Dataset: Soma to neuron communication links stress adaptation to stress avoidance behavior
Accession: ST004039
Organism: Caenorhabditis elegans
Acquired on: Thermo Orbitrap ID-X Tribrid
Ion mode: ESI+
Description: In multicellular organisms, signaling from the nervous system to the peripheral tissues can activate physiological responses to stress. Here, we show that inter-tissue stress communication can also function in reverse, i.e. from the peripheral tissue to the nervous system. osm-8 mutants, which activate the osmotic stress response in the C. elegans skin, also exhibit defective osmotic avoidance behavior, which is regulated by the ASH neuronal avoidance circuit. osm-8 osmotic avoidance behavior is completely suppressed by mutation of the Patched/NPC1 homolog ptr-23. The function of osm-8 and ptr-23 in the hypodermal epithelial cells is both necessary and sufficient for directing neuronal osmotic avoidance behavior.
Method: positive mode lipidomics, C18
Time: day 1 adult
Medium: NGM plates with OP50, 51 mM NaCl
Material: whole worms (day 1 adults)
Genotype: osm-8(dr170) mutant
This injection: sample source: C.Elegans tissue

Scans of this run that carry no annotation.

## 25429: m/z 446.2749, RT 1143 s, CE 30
medium: m/z 102.128 113.074 294.874
strong: m/z 88.112

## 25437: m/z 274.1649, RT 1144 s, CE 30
strong: m/z 51.993 74.000 113.059 194.177 239.127

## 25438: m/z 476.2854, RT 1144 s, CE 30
medium: m/z 59.060 124.141 165.862 173.858
strong: m/z 74.096 88.112

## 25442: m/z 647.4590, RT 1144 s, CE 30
medium: m/z 254.976 441.291 484.507 511.385
strong: m/z 647.450

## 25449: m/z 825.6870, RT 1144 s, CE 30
medium: m/z 219.036
strong: m/z 182.081 184.074 266.021

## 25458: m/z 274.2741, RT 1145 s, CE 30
medium: m/z 73.410 149.786 168.518 221.118 239.130
strong: m/z 274.274

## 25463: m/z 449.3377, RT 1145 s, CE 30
medium: m/z 51.170 56.656 140.003 154.614
strong: m/z 59.060 88.112

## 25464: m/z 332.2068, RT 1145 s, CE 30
strong: m/z 52.008 88.112 260.115 319.125 329.345

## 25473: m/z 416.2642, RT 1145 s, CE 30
medium: m/z 59.060 102.128 154.013
strong: m/z 88.112

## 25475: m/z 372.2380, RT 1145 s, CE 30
medium: m/z 68.153 198.968 297.989 354.446
strong: m/z 88.112

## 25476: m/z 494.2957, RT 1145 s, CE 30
strong: m/z 88.112 102.128 103.131 193.220 247.907

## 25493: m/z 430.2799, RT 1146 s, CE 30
medium: m/z 74.097 366.111
strong: m/z 88.112 102.128

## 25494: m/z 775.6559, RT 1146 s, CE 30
strong: m/z 90.892 184.073 390.917 410.059 507.312

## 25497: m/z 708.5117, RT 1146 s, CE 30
medium: m/z 316.026 663.441
strong: m/z 495.266 551.330 607.392

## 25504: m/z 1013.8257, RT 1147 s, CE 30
strong: m/z 165.152 204.017 282.277 319.990 593.056

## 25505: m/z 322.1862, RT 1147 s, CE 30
strong: m/z 51.435 74.852 85.176 115.221 130.345 173.028 245.687

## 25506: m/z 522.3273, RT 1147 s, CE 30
strong: m/z 56.968 63.904 88.112 102.128 203.115 250.876 431.438

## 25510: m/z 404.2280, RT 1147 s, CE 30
medium: m/z 59.060 73.037 336.020
strong: m/z 88.112

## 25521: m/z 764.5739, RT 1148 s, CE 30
weak: m/z 127.446 256.650 482.669
strong: m/z 102.127

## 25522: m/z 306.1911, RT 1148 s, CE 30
strong: m/z 91.374 92.766 164.736

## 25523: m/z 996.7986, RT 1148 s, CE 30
medium: m/z 318.291 343.907 363.858 589.523 617.552
strong: m/z 282.279 310.310

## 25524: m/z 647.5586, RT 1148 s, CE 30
weak: m/z 118.879
medium: m/z 71.951 441.292
strong: m/z 647.565

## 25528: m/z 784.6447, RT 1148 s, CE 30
strong: m/z 121.102 184.074 519.446 527.416 702.633

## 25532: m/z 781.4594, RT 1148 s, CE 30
strong: m/z 102.128 118.123 165.992 182.082 184.074 282.033 337.691

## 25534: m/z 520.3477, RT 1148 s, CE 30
medium: m/z 83.953 389.382
strong: m/z 88.112 102.128

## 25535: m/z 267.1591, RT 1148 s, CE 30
strong: m/z 59.680 93.017 113.952 138.655

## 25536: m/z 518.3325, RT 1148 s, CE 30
medium: m/z 119.730 187.341
strong: m/z 88.112 102.128

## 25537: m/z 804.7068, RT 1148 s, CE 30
strong: m/z 88.112 89.059 162.832 184.074 514.667 601.098

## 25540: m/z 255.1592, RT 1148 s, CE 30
strong: m/z 64.354 127.069 194.721 233.525

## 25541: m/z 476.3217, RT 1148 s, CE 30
medium: m/z 87.282 285.537 333.527
strong: m/z 88.112 102.128 205.430

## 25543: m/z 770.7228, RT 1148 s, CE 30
strong: m/z 91.947 95.868 103.982 111.952 114.129 127.123 130.047 130.846 136.970 141.862 145.830 156.139 156.155 171.895 216.194 248.057 252.997 385.705 415.875 454.105 472.902 502.213 546.871 596.421 600.474 604.864 684.013 699.101

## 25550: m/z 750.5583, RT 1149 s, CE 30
weak: m/z 294.141
strong: m/z 88.112

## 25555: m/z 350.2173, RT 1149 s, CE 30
strong: m/z 54.853 76.189 85.564 116.356 139.106 162.864

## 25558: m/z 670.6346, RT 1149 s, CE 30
strong: m/z 107.435 163.452 173.912 192.669 276.634

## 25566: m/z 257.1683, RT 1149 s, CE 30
medium: m/z 109.938 136.883 175.089 190.818
strong: m/z 257.168

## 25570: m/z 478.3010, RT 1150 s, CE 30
strong: m/z 88.112

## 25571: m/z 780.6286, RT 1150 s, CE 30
medium: m/z 118.637 120.718 183.692 477.007
strong: m/z 118.122

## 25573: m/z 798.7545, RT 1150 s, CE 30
strong: m/z 184.074 247.907 363.824 566.411 709.261

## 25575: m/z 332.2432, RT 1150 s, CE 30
strong: m/z 51.090 88.112 152.011 169.084

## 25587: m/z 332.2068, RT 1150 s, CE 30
strong: m/z 70.964 88.112 95.951 150.822

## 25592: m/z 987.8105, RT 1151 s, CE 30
strong: m/z 105.038 112.051 212.989 259.267 282.278

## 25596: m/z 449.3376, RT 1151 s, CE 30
medium: m/z 63.612 82.722 101.567 133.807 137.810 147.393 166.448 204.390 279.996
strong: m/z 59.060 88.112

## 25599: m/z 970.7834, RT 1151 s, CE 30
medium: m/z 145.020 263.175 310.314 591.537 919.453
strong: m/z 282.279

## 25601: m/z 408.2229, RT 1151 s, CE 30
strong: m/z 62.060 170.989 174.875 195.122 234.074 273.277 279.759

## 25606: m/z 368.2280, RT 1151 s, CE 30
strong: m/z 122.985 182.826 191.150 217.946

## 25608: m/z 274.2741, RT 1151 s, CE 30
medium: m/z 142.869 239.128 257.139
strong: m/z 274.274

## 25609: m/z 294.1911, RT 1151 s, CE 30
strong: m/z 56.164 63.937 96.939 115.075 167.333 191.372 205.451

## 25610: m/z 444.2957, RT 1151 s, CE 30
medium: m/z 52.519 57.914 65.547 109.692 195.628 287.400
strong: m/z 88.112 102.128

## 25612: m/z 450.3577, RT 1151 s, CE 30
medium: m/z 78.968
strong: m/z 59.060 60.081 88.112

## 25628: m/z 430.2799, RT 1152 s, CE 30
medium: m/z 217.781 389.924
strong: m/z 88.112 102.128

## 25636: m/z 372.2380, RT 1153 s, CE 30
medium: m/z 67.905 116.053 328.851
strong: m/z 88.112
